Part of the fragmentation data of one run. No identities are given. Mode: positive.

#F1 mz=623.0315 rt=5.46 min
MZ:331.9438 | height:132
MZ:393.9642 | height:228
MZ:413.9706 | height:153
MZ:415.9651 | height:121
MZ:455.9820 | height:190
MZ:475.9895 | height:215
MZ:477.9853 | height:375
MZ:540.0037 | height:999
MZ:558.0145 | height:308
MZ:623.0308 | height:682

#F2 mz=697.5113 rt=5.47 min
MZ:99.0511 | height:246
MZ:115.0463 | height:140
MZ:133.0603 | height:113
MZ:157.1002 | height:547
MZ:676.7366 | height:108
MZ:693.9269 | height:112
MZ:694.4506 | height:270
MZ:694.9479 | height:178
MZ:695.4401 | height:999
MZ:695.9399 | height:742

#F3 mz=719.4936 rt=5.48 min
MZ:677.4421 | height:7
MZ:717.4514 | height:16
MZ:717.9532 | height:13
MZ:719.4933 | height:999

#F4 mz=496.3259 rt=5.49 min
MZ:495.2977 | height:27
MZ:495.8004 | height:8
MZ:496.3250 | height:999

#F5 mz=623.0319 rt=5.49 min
MZ:331.9441 | height:129
MZ:393.9630 | height:227
MZ:413.9711 | height:146
MZ:415.9655 | height:132
MZ:455.9818 | height:199
MZ:475.9887 | height:242
MZ:477.9846 | height:387
MZ:540.0033 | height:999
MZ:558.0150 | height:298
MZ:623.0303 | height:737

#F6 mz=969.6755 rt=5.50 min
MZ:117.0652 | height:5
MZ:967.6171 | height:19
MZ:969.6742 | height:999

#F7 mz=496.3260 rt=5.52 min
MZ:495.2988 | height:25
MZ:495.7953 | height:8
MZ:496.3254 | height:999

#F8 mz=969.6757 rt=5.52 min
MZ:966.6007 | height:7
MZ:967.1194 | height:7
MZ:967.6240 | height:16
MZ:969.6753 | height:999

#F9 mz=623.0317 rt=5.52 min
MZ:331.9434 | height:149
MZ:393.9631 | height:247
MZ:413.9701 | height:178
MZ:415.9667 | height:128
MZ:455.9820 | height:218
MZ:475.9899 | height:237
MZ:477.9852 | height:399
MZ:540.0037 | height:999
MZ:558.0143 | height:332
MZ:623.0317 | height:710

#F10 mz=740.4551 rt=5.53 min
MZ:166.0682 | height:58
MZ:177.0911 | height:60
MZ:681.7511 | height:59
MZ:696.0922 | height:143
MZ:696.4257 | height:155
MZ:696.7614 | height:70
MZ:710.7650 | height:108
MZ:711.1002 | height:126
MZ:737.4653 | height:89
MZ:740.4539 | height:999

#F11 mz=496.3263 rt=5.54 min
MZ:495.3034 | height:18
MZ:495.8073 | height:8
MZ:496.3251 | height:999

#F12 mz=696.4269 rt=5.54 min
MZ:89.0295 | height:41
MZ:133.0604 | height:59
MZ:144.0530 | height:36
MZ:177.0918 | height:42
MZ:652.0675 | height:37
MZ:666.7383 | height:49
MZ:667.0748 | height:76
MZ:667.4077 | height:40
MZ:693.4413 | height:46
MZ:696.4261 | height:999

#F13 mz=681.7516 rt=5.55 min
MZ:89.0295 | height:35
MZ:133.0613 | height:63
MZ:144.0534 | height:33
MZ:166.0692 | height:38
MZ:652.0659 | height:39
MZ:652.3990 | height:47
MZ:652.7349 | height:36
MZ:679.4433 | height:77
MZ:679.9449 | height:61
MZ:681.7507 | height:999

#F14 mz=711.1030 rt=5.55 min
MZ:89.0296 | height:44
MZ:133.0622 | height:63
MZ:652.3989 | height:53
MZ:666.7380 | height:91
MZ:667.0746 | height:167
MZ:667.4109 | height:72
MZ:681.4171 | height:128
MZ:681.7510 | height:101
MZ:682.0876 | height:87
MZ:711.1021 | height:999

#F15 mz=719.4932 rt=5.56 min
MZ:666.7404 | height:167
MZ:667.0743 | height:134
MZ:667.4086 | height:82
MZ:696.0910 | height:274
MZ:696.4269 | height:299
MZ:696.7611 | height:147
MZ:715.9572 | height:140
MZ:716.4575 | height:106
MZ:717.4765 | height:390
MZ:719.4938 | height:999

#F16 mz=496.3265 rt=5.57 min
MZ:89.0309 | height:10
MZ:104.9621 | height:6
MZ:117.0648 | height:9
MZ:133.0604 | height:6
MZ:389.2427 | height:5
MZ:441.2079 | height:26
MZ:496.3253 | height:999

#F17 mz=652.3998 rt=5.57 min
MZ:89.0294 | height:32
MZ:133.0614 | height:50
MZ:177.0928 | height:34
MZ:622.7112 | height:49
MZ:623.0467 | height:39
MZ:623.3828 | height:37
MZ:649.4146 | height:72
MZ:649.9135 | height:65
MZ:650.4124 | height:40
MZ:652.3995 | height:999

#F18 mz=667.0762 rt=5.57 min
MZ:133.0612 | height:58
MZ:177.0914 | height:65
MZ:195.0687 | height:77
MZ:622.7134 | height:71
MZ:623.0479 | height:59
MZ:637.3907 | height:86
MZ:637.7260 | height:91
MZ:638.0555 | height:52
MZ:664.4350 | height:39
MZ:667.0743 | height:999

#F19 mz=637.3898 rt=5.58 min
MZ:89.0293 | height:26
MZ:133.0615 | height:42
MZ:177.0904 | height:38
MZ:608.0388 | height:70
MZ:608.3723 | height:30
MZ:608.7013 | height:24
MZ:634.3890 | height:135
MZ:634.8926 | height:61
MZ:635.4128 | height:129
MZ:637.3885 | height:999

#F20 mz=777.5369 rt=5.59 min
MZ:774.5099 | height:8
MZ:775.0034 | height:10
MZ:775.5134 | height:5
MZ:777.5367 | height:999

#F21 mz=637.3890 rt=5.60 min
MZ:89.0292 | height:42
MZ:133.0628 | height:54
MZ:144.0522 | height:40
MZ:177.0915 | height:51
MZ:608.0400 | height:58
MZ:608.3737 | height:70
MZ:634.3901 | height:343
MZ:634.8923 | height:237
MZ:635.4128 | height:270
MZ:637.3887 | height:999

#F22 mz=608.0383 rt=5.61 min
MZ:133.0604 | height:75
MZ:177.0915 | height:71
MZ:565.3369 | height:89
MZ:565.8450 | height:56
MZ:578.6820 | height:49
MZ:579.0213 | height:63
MZ:605.3882 | height:398
MZ:605.8880 | height:286
MZ:606.3887 | height:271
MZ:608.0367 | height:999

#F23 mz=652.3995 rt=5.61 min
MZ:89.0286 | height:46
MZ:133.0619 | height:79
MZ:177.0917 | height:40
MZ:519.2596 | height:55
MZ:608.0352 | height:41
MZ:623.0472 | height:47
MZ:649.4147 | height:373
MZ:649.9156 | height:245
MZ:650.4141 | height:140
MZ:652.3992 | height:999

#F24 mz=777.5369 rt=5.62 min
MZ:774.5076 | height:8
MZ:777.5363 | height:999

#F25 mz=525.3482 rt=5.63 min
MZ:117.0625 | height:5
MZ:525.3476 | height:999

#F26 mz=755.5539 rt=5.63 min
MZ:99.0509 | height:287
MZ:115.0485 | height:249
MZ:117.0634 | height:132
MZ:157.0996 | height:999
MZ:363.1620 | height:137
MZ:751.5214 | height:179
MZ:752.5074 | height:935
MZ:752.9913 | height:449
MZ:753.4982 | height:337
MZ:753.9814 | height:152

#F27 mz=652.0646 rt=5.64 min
MZ:133.0626 | height:65
MZ:519.2590 | height:324
MZ:520.2643 | height:67
MZ:608.0334 | height:51
MZ:622.7131 | height:61
MZ:623.0483 | height:91
MZ:649.4156 | height:710
MZ:649.9156 | height:589
MZ:650.4174 | height:315
MZ:652.0665 | height:999

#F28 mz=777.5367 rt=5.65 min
MZ:774.4963 | height:5
MZ:777.5361 | height:999

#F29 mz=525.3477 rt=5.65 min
MZ:524.3227 | height:31
MZ:524.8244 | height:14
MZ:525.3475 | height:999

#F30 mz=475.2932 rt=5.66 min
MZ:251.0323 | height:999
MZ:252.0364 | height:172
MZ:269.0449 | height:25
MZ:307.0981 | height:848
MZ:308.1017 | height:171
MZ:309.1052 | height:28
MZ:325.1090 | height:21
MZ:363.1633 | height:516
MZ:364.1664 | height:146
MZ:419.2297 | height:40

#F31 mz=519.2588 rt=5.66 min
MZ:117.0654 | height:10
MZ:210.2043 | height:6
MZ:214.9521 | height:5
MZ:307.0977 | height:10
MZ:363.1652 | height:21
MZ:517.3292 | height:73
MZ:519.2587 | height:999

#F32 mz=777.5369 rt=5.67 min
MZ:774.4937 | height:6
MZ:775.0074 | height:5
MZ:775.5114 | height:7
MZ:777.5361 | height:999

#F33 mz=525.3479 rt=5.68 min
MZ:524.3212 | height:12
MZ:524.8220 | height:9
MZ:525.3474 | height:999

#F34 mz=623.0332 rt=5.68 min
MZ:331.9437 | height:151
MZ:393.9633 | height:247
MZ:413.9707 | height:143
MZ:415.9641 | height:133
MZ:455.9841 | height:225
MZ:475.9893 | height:216
MZ:477.9851 | height:389
MZ:540.0034 | height:999
MZ:558.0142 | height:313
MZ:623.0320 | height:712

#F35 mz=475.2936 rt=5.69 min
MZ:174.9955 | height:31
MZ:251.0319 | height:999
MZ:252.0358 | height:170
MZ:269.0445 | height:34
MZ:307.0969 | height:791
MZ:308.1010 | height:161
MZ:363.1641 | height:460
MZ:364.1663 | height:115
MZ:419.2285 | height:42
MZ:473.3048 | height:103

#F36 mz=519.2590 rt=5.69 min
MZ:117.0645 | height:15
MZ:175.1072 | height:11
MZ:251.0307 | height:24
MZ:307.1024 | height:10
MZ:308.1058 | height:12
MZ:331.2022 | height:14
MZ:363.1611 | height:16
MZ:503.2159 | height:12
MZ:517.3303 | height:198
MZ:519.2593 | height:999

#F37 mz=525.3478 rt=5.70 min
MZ:524.3295 | height:20
MZ:524.8378 | height:8
MZ:525.3472 | height:999

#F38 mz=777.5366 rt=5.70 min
MZ:773.9822 | height:11
MZ:774.4897 | height:13
MZ:774.9984 | height:7
MZ:775.4544 | height:8
MZ:775.5184 | height:55
MZ:777.5364 | height:999

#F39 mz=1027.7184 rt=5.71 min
MZ:1025.6914 | height:17
MZ:1027.7174 | height:999

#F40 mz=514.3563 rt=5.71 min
MZ:117.0639 | height:999
MZ:175.1118 | height:762
MZ:228.9685 | height:534
MZ:255.1467 | height:555
MZ:268.9826 | height:508
MZ:313.1830 | height:478
MZ:389.2472 | height:823
MZ:447.2888 | height:754
MZ:448.2925 | height:534
MZ:512.5095 | height:439

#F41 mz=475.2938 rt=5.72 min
MZ:104.9639 | height:60
MZ:172.9599 | height:48
MZ:251.0327 | height:999
MZ:252.0349 | height:202
MZ:307.0981 | height:733
MZ:308.1013 | height:144
MZ:363.1633 | height:492
MZ:364.1656 | height:172
MZ:419.2285 | height:47
MZ:473.3022 | height:330

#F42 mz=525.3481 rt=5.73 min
MZ:524.3406 | height:42
MZ:524.8433 | height:28
MZ:525.3472 | height:999

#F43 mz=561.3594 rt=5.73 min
MZ:131.0452 | height:25
MZ:519.2621 | height:23
MZ:524.3381 | height:23
MZ:525.3478 | height:539
MZ:525.8500 | height:275
MZ:526.3513 | height:68
MZ:558.0196 | height:24
MZ:558.3516 | height:33
MZ:559.3781 | height:21
MZ:561.3596 | height:999

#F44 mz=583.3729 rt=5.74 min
MZ:214.9507 | height:11
MZ:228.9683 | height:15
MZ:519.2586 | height:84
MZ:520.2599 | height:17
MZ:525.3475 | height:12
MZ:554.3664 | height:45
MZ:554.8738 | height:33
MZ:555.3738 | height:27
MZ:558.0096 | height:21
MZ:583.3730 | height:999

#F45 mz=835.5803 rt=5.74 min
MZ:519.2593 | height:7
MZ:833.0312 | height:6
MZ:835.5786 | height:999

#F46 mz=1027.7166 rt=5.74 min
MZ:117.0638 | height:31
MZ:1025.6211 | height:12
MZ:1025.7144 | height:85
MZ:1027.7173 | height:999

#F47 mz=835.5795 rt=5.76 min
MZ:835.5790 | height:999

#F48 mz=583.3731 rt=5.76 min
MZ:64.9461 | height:10
MZ:497.2846 | height:12
MZ:519.2563 | height:118
MZ:520.2592 | height:22
MZ:548.8557 | height:13
MZ:554.3704 | height:97
MZ:554.8711 | height:47
MZ:555.3767 | height:22
MZ:558.0177 | height:25
MZ:583.3721 | height:999

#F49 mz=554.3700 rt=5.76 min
MZ:195.0675 | height:8
MZ:524.3426 | height:5
MZ:524.8399 | height:7
MZ:525.3419 | height:22
MZ:525.8499 | height:10
MZ:552.6700 | height:6
MZ:554.3695 | height:999

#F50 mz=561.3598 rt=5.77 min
MZ:519.2560 | height:37
MZ:524.3433 | height:59
MZ:524.8428 | height:28
MZ:525.3477 | height:410
MZ:525.8494 | height:188
MZ:526.3503 | height:74
MZ:526.8471 | height:34
MZ:559.3684 | height:41
MZ:559.5146 | height:39
MZ:561.3586 | height:999

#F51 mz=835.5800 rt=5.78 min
MZ:835.5792 | height:999

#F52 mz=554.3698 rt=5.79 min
MZ:525.3492 | height:5
MZ:554.3692 | height:999

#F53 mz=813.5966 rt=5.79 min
MZ:99.0515 | height:208
MZ:115.0484 | height:258
MZ:117.0640 | height:78
MZ:157.0995 | height:999
MZ:158.1042 | height:70
MZ:519.2606 | height:127
MZ:781.5091 | height:65
MZ:782.0070 | height:72
MZ:810.5167 | height:99
MZ:810.5677 | height:79

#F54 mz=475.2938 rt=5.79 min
MZ:104.9644 | height:30
MZ:186.9763 | height:34
MZ:251.0324 | height:999
MZ:252.0346 | height:174
MZ:253.0355 | height:34
MZ:307.0979 | height:666
MZ:308.0999 | height:128
MZ:325.1071 | height:28
MZ:363.1641 | height:367
MZ:364.1664 | height:209

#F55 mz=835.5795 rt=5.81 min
MZ:835.5793 | height:999

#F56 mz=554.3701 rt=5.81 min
MZ:552.6749 | height:5
MZ:554.3696 | height:999

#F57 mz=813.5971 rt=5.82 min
MZ:99.0507 | height:210
MZ:115.0483 | height:237
MZ:157.0996 | height:999
MZ:158.1026 | height:178
MZ:519.2592 | height:113
MZ:737.4858 | height:77
MZ:809.5710 | height:117
MZ:810.5039 | height:79
MZ:810.5623 | height:251
MZ:811.5701 | height:92

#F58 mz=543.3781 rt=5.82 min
MZ:117.0642 | height:999
MZ:157.0974 | height:169
MZ:175.1147 | height:326
MZ:291.2066 | height:166
MZ:313.1880 | height:199
MZ:340.3100 | height:169
MZ:371.2351 | height:256
MZ:389.2403 | height:344
MZ:447.2904 | height:289
MZ:499.2847 | height:233

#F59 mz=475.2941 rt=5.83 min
MZ:104.9644 | height:51
MZ:147.0931 | height:43
MZ:186.9747 | height:49
MZ:251.0320 | height:999
MZ:252.0364 | height:146
MZ:269.0448 | height:27
MZ:307.0984 | height:835
MZ:308.1028 | height:207
MZ:363.1638 | height:527
MZ:364.1661 | height:133

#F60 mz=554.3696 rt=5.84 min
MZ:552.6794 | height:6
MZ:554.3695 | height:999

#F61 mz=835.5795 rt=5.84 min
MZ:833.5624 | height:7
MZ:835.5795 | height:999

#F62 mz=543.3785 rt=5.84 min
MZ:117.0643 | height:906
MZ:175.1129 | height:760
MZ:233.1591 | height:295
MZ:255.1431 | height:310
MZ:340.3150 | height:298
MZ:389.2423 | height:689
MZ:447.2862 | height:999
MZ:502.3251 | height:307
MZ:505.3236 | height:482
MZ:540.5319 | height:362

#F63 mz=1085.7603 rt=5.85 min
MZ:1083.7548 | height:23
MZ:1085.7606 | height:999

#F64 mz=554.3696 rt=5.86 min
MZ:553.0082 | height:5
MZ:553.3585 | height:23
MZ:553.8604 | height:11
MZ:554.3691 | height:999

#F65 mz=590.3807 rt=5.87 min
MZ:519.2583 | height:71
MZ:520.2604 | height:37
MZ:546.8602 | height:14
MZ:553.3585 | height:22
MZ:554.3697 | height:713
MZ:554.8717 | height:428
MZ:555.3733 | height:178
MZ:555.8722 | height:32
MZ:590.3812 | height:999

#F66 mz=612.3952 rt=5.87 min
MZ:117.0290 | height:14
MZ:228.9672 | height:18
MZ:554.3743 | height:12
MZ:554.8748 | height:15
MZ:568.3661 | height:15
MZ:576.3823 | height:15
MZ:583.3898 | height:36
MZ:583.8871 | height:16
MZ:584.3896 | height:20
MZ:612.3939 | height:999

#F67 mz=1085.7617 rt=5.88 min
MZ:1082.2542 | height:8
MZ:1083.7449 | height:45
MZ:1085.7605 | height:999

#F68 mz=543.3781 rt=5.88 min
MZ:117.0641 | height:999
MZ:175.1092 | height:680
MZ:331.2032 | height:891
MZ:332.2013 | height:514
MZ:389.2440 | height:842
MZ:447.2879 | height:680
MZ:502.3318 | height:573
MZ:502.8307 | height:872
MZ:503.3281 | height:421
MZ:505.3271 | height:666

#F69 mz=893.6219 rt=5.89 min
MZ:893.6221 | height:999

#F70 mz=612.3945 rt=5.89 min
MZ:117.0295 | height:14
MZ:228.9691 | height:15
MZ:554.8671 | height:9
MZ:583.3909 | height:105
MZ:583.8975 | height:48
MZ:584.3963 | height:14
MZ:584.8924 | height:10
MZ:609.3402 | height:11
MZ:610.3932 | height:11
MZ:612.3940 | height:999

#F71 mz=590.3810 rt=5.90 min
MZ:519.2597 | height:75
MZ:520.2612 | height:36
MZ:553.3638 | height:27
MZ:554.3691 | height:504
MZ:554.8720 | height:255
MZ:555.3738 | height:143
MZ:555.8691 | height:26
MZ:587.0302 | height:25
MZ:588.3826 | height:68
MZ:590.3804 | height:999

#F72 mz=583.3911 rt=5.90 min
MZ:131.0460 | height:6
MZ:519.2584 | height:32
MZ:546.3444 | height:5
MZ:553.3608 | height:12
MZ:553.8591 | height:8
MZ:554.3663 | height:53
MZ:554.8706 | height:24
MZ:558.0129 | height:13
MZ:581.3590 | height:7
MZ:583.3906 | height:999

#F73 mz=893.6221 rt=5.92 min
MZ:893.6220 | height:999

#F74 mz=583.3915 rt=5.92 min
MZ:117.0651 | height:7
MZ:304.2492 | height:8
MZ:519.2606 | height:11
MZ:553.3624 | height:8
MZ:554.3702 | height:10
MZ:554.8715 | height:6
MZ:583.3905 | height:999

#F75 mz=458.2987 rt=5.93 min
MZ:90.9454 | height:11
MZ:104.9642 | height:8
MZ:128.9281 | height:8
MZ:172.9608 | height:16
MZ:176.0454 | height:11
MZ:240.9534 | height:16
MZ:437.2708 | height:11
MZ:437.7881 | height:6
MZ:458.2975 | height:999

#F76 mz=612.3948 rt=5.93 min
MZ:214.9510 | height:41
MZ:575.3759 | height:77
MZ:575.8756 | height:26
MZ:583.3906 | height:955
MZ:583.8939 | height:369
MZ:584.3909 | height:178
MZ:584.8992 | height:32
MZ:587.0255 | height:33
MZ:610.3917 | height:28
MZ:612.3938 | height:999

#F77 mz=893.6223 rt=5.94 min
MZ:893.6217 | height:999

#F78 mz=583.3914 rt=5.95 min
MZ:519.2599 | height:5
MZ:583.3908 | height:999

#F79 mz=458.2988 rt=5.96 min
MZ:104.9660 | height:8
MZ:172.9597 | height:7
MZ:186.9729 | height:7
MZ:437.2715 | height:14
MZ:437.7713 | height:6
MZ:458.2979 | height:999

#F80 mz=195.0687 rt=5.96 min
MZ:83.0281 | height:93
MZ:98.0313 | height:37
MZ:109.0125 | height:44
MZ:110.0434 | height:319
MZ:123.0173 | height:134
MZ:124.0848 | height:38
MZ:138.0412 | height:999
MZ:139.0428 | height:35
MZ:154.0506 | height:37
MZ:195.0689 | height:319

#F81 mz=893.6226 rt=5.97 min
MZ:893.6220 | height:999

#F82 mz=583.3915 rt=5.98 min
MZ:582.3761 | height:15
MZ:582.8762 | height:8
MZ:583.3914 | height:999

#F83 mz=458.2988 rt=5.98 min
MZ:104.9649 | height:17
MZ:172.9654 | height:15
MZ:186.9784 | height:5
MZ:240.9560 | height:5
MZ:360.1769 | height:5
MZ:437.2749 | height:19
MZ:437.7804 | height:6
MZ:455.2367 | height:5
MZ:458.2974 | height:999

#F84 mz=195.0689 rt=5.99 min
MZ:69.0091 | height:29
MZ:83.0282 | height:53
MZ:109.0113 | height:45
MZ:110.0431 | height:298
MZ:123.0158 | height:155
MZ:124.0210 | height:26
MZ:138.0417 | height:999
MZ:139.0453 | height:59
MZ:154.0511 | height:42
MZ:195.0687 | height:204

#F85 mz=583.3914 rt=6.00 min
MZ:582.3801 | height:27
MZ:582.8828 | height:11
MZ:583.3913 | height:999

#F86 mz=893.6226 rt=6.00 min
MZ:891.6076 | height:10
MZ:893.6219 | height:999

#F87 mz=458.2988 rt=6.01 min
MZ:104.9647 | height:30
MZ:172.9579 | height:28
MZ:184.8681 | height:17
MZ:437.2723 | height:10
MZ:437.7785 | height:16
MZ:458.2985 | height:999

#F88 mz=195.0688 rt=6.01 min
MZ:83.0297 | height:61
MZ:98.0310 | height:22
MZ:110.0443 | height:223
MZ:111.0279 | height:27
MZ:123.0165 | height:101
MZ:138.0417 | height:999
MZ:139.0437 | height:53
MZ:195.0682 | height:268

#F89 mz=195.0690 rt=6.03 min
MZ:70.0310 | height:28
MZ:83.0285 | height:116
MZ:98.0309 | height:27
MZ:109.0130 | height:44
MZ:110.0438 | height:285
MZ:123.0163 | height:151
MZ:138.0420 | height:999
MZ:139.0445 | height:33
MZ:154.0495 | height:31
MZ:195.0684 | height:202

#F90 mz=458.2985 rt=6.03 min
MZ:90.9466 | height:28
MZ:104.9661 | height:94
MZ:129.0751 | height:44
MZ:169.1164 | height:37
MZ:172.9604 | height:76
MZ:186.9752 | height:59
MZ:254.9671 | height:37
MZ:437.2725 | height:38
MZ:458.2978 | height:999

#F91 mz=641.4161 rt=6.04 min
MZ:214.9485 | height:19
MZ:228.9668 | height:21
MZ:583.3834 | height:24
MZ:604.3965 | height:17
MZ:612.4100 | height:177
MZ:612.9164 | height:107
MZ:613.4276 | height:21
MZ:620.7178 | height:17
MZ:638.3987 | height:20
MZ:641.4157 | height:999

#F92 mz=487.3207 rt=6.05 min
MZ:104.9641 | height:8
MZ:172.9604 | height:8
MZ:176.0439 | height:5
MZ:186.9748 | height:15
MZ:214.9511 | height:7
MZ:254.9673 | height:7
MZ:466.2958 | height:21
MZ:466.7926 | height:13
MZ:487.3201 | height:999

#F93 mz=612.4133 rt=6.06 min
MZ:117.0649 | height:5
MZ:214.9489 | height:5
MZ:228.9672 | height:6
MZ:575.3748 | height:5
MZ:582.3819 | height:9
MZ:583.3920 | height:23
MZ:583.8895 | height:10
MZ:612.4125 | height:999

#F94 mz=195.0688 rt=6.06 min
MZ:83.0299 | height:91
MZ:109.0108 | height:35
MZ:110.0428 | height:275
MZ:123.0163 | height:156
MZ:138.0416 | height:999
MZ:139.0445 | height:30
MZ:195.0685 | height:237

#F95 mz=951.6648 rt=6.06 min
MZ:951.6648 | height:999

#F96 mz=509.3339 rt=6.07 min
MZ:184.8668 | height:10
MZ:214.9499 | height:9
MZ:256.2488 | height:33
MZ:283.2489 | height:25
MZ:488.3103 | height:24
MZ:488.8104 | height:14
MZ:507.3225 | height:11
MZ:509.3343 | height:999

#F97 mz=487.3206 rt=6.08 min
MZ:466.2954 | height:13
MZ:466.7993 | height:8
MZ:467.3028 | height:5
MZ:487.3201 | height:999

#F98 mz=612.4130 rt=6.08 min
MZ:582.3832 | height:5
MZ:612.4124 | height:999

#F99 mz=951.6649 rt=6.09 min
MZ:951.6643 | height:999

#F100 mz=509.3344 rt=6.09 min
MZ:256.2497 | height:38
MZ:488.3065 | height:21
MZ:489.3127 | height:14
MZ:498.3168 | height:14
MZ:509.3338 | height:999

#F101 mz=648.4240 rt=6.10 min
MZ:612.4133 | height:999
MZ:612.9132 | height:711
MZ:613.4155 | height:224
MZ:613.9178 | height:58
MZ:645.4103 | height:20
MZ:645.7498 | height:30
MZ:646.4221 | height:23
MZ:648.4245 | height:932

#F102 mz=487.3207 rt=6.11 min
MZ:466.2967 | height:16
MZ:466.7989 | height:10
MZ:487.3200 | height:999

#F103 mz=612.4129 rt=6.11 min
MZ:611.3966 | height:11
MZ:611.8994 | height:9
MZ:612.4126 | height:999

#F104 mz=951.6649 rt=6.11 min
MZ:951.6644 | height:999

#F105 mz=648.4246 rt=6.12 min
MZ:604.3944 | height:22
MZ:604.8964 | height:21
MZ:612.4119 | height:999
MZ:612.9139 | height:624
MZ:613.4159 | height:224
MZ:613.9177 | height:47
MZ:645.7484 | height:34
MZ:646.4257 | height:23
MZ:648.4230 | height:828

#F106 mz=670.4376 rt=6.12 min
MZ:117.0277 | height:14
MZ:195.0676 | height:29
MZ:519.2584 | height:33
MZ:612.4140 | height:19
MZ:612.9186 | height:19
MZ:626.4199 | height:15
MZ:634.4324 | height:26
MZ:634.9227 | height:19
MZ:641.4438 | height:17
MZ:670.4365 | height:999

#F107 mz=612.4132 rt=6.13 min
MZ:611.4019 | height:26
MZ:611.9056 | height:13
MZ:612.4125 | height:999

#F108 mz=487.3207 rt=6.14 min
MZ:466.2926 | height:8
MZ:466.7959 | height:8
MZ:487.3200 | height:999

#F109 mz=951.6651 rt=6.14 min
MZ:949.6447 | height:8
MZ:951.6642 | height:999

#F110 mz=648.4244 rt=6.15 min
MZ:604.8917 | height:22
MZ:612.4116 | height:999
MZ:612.9145 | height:613
MZ:613.4152 | height:207
MZ:613.9174 | height:50
MZ:646.4257 | height:44
MZ:648.4227 | height:859

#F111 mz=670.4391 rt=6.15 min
MZ:195.0672 | height:28
MZ:519.2574 | height:44
MZ:612.4089 | height:21
MZ:612.9100 | height:29
MZ:634.4265 | height:25
MZ:634.9243 | height:29
MZ:641.4315 | height:61
MZ:641.9339 | height:33
MZ:667.4030 | height:27
MZ:670.4365 | height:999

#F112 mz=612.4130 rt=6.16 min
MZ:582.3823 | height:5
MZ:610.7178 | height:12
MZ:612.4125 | height:999

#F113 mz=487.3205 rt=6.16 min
MZ:104.9645 | height:7
MZ:184.8721 | height:6
MZ:186.9765 | height:17
MZ:254.9680 | height:7
MZ:466.2979 | height:18
MZ:466.7974 | height:9
MZ:467.2974 | height:6
MZ:487.3203 | height:999

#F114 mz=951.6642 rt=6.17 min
MZ:949.6461 | height:43
MZ:951.6649 | height:999

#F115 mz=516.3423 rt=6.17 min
MZ:104.9641 | height:7
MZ:172.9584 | height:7
MZ:228.9719 | height:10
MZ:301.1998 | height:10
MZ:487.3201 | height:13
MZ:487.8204 | height:7
MZ:495.3134 | height:18
MZ:495.8186 | height:7
MZ:513.5070 | height:6
MZ:516.3425 | height:999

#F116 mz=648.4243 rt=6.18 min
MZ:301.2003 | height:59
MZ:611.4051 | height:127
MZ:611.9072 | height:52
MZ:612.4119 | height:919
MZ:612.9146 | height:598
MZ:613.4185 | height:232
MZ:613.9186 | height:85
MZ:645.4147 | height:34
MZ:646.4236 | height:61
MZ:648.4231 | height:999

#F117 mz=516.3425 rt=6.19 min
MZ:214.9501 | height:6
MZ:301.2043 | height:6
MZ:495.3167 | height:15
MZ:495.8163 | height:10
MZ:513.5073 | height:5
MZ:516.3419 | height:999

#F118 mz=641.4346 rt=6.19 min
MZ:611.4044 | height:14
MZ:611.9081 | height:8
MZ:612.4115 | height:39
MZ:612.9103 | height:17
MZ:641.4338 | height:999

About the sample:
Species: Paenibacillus
Mass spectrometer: impact HD
Study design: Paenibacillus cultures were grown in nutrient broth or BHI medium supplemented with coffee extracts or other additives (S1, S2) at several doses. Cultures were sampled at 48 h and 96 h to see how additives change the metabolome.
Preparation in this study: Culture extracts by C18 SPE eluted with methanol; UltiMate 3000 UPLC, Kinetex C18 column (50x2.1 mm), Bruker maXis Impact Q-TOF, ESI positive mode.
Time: 48 h
Material: bacterial culture extract
Medium: Nutrient Broth
Dataset: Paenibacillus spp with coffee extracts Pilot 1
